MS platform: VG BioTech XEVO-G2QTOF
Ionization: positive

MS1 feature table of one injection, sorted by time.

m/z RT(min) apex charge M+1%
181.975 13.20 1.7e2 - -
172.953 13.20 1.3e2 - -
193.924 13.21 2.0e2 - -
114.971 13.22 2.2e2 - -
208.941 13.23 2.1e2 - -
303.885 13.24 2.1e2 - -
258.887 13.25 3.8e2 - -
193.932 13.25 2.0e2 - -
200.972 13.25 1.8e2 - -
276.896 13.25 1.4e2 - -
238.929 13.25 1.2e2 - -
128.972 13.29 2.0e2 - -
180.991 13.29 1.6e2 - -
148.973 13.29 1.5e2 - -
182.960 13.30 2.6e2 - -
275.888 13.30 1.9e2 - -
159.961 13.32 3.9e2 1 20
276.892 13.32 2.1e2 - -
145.954 13.33 3.1e2 - -
171.999 13.33 1.8e2 - -
111.967 13.33 1.3e2 - -
102.014 13.33 1.2e2 - -
182.963 13.34 4.2e2 - -
202.949 13.34 2.9e2 - -
275.894 13.36 1.9e2 - -
141.985 13.36 1.2e2 - -
149.932 13.36 1.2e2 - -
112.955 13.37 2.0e2 - -
145.930 13.38 4.0e2 - -
184.962 13.42 1.6e2 - -
241.877 13.43 2.0e2 - -
160.965 13.43 1.2e2 - -
131.968 13.44 2.3e2 - -
102.012 13.44 2.1e2 - -
153.957 13.44 1.4e2 - -
130.009 13.46 1.8e2 - -
112.955 13.47 1.8e2 - -
89.941 13.48 1.8e2 - -
130.005 13.49 1.5e2 - -
164.951 13.49 1.4e2 - -
